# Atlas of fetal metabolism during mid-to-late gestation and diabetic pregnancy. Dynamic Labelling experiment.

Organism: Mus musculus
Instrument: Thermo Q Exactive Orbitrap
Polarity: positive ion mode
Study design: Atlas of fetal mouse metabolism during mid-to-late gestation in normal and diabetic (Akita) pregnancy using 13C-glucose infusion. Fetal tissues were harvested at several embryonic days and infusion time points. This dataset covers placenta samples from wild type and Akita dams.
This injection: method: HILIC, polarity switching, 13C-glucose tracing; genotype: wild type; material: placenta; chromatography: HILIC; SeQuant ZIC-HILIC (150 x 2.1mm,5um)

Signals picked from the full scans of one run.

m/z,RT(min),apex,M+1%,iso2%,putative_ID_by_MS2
527.4042,1.76,2.7e5,-,-,
140.1068,1.76,2.6e5,-,-,
322.2736,1.76,2.6e5,-,-,
447.3572,1.76,2.6e5,-,-,
324.2889,1.76,2.5e5,-,-,
192.1381,1.76,2.3e5,-,-,
469.3993,1.76,2.3e5,-,-,
326.2683,1.76,2.2e5,-,-,
338.3409,1.76,2.2e5,-,-,
509.3574,1.76,2.1e5,-,-,
513.3525,1.76,2.0e5,-,-,
680.4805,1.76,1.9e5,-,-,
280.2632,1.80,1.2e8,19,2,
296.2578,1.80,4.8e7,19,2,C18H34NO2+
294.2422,1.80,3.2e7,18,3,
256.2631,1.80,2.5e7,15,-,
278.2476,1.80,1.9e7,20,4,
263.2366,1.80,1.7e7,19,-,C18H31O+
312.2526,1.80,1.6e7,18,-,C18H34NO3+
292.2265,1.80,1.4e7,18,-,
298.2733,1.80,1.2e7,21,2,
310.2369,1.80,1.2e7,19,-,
537.5343,1.80,6.2e6,38,-,C34H69N2O2+
387.1793,1.80,4.7e6,21,-,C22H27O6+
279.2316,1.80,4.4e6,18,-,
245.2260,1.80,4.2e6,21,-,
277.2159,1.80,3.8e6,22,-,
295.2262,1.80,3.3e6,21,-,
344.2424,1.80,2.3e6,19,-,
228.2318,1.80,2.1e6,-,-,
156.1381,1.80,1.8e6,-,-,
293.2105,1.80,1.6e6,25,-,
275.2004,1.80,1.6e6,20,-,
170.1537,1.80,1.3e6,-,-,
758.5676,1.80,1.3e6,43,-,PC 34:2; C42H80NO8P [M+H]+
404.2059,1.80,1.2e6,-,-,
810.5984,1.80,1.1e6,44,21,
105.0702,1.80,1.1e6,-,-,
760.5834,1.80,1.1e6,40,18,
243.1827,1.80,8.9e5,-,-,
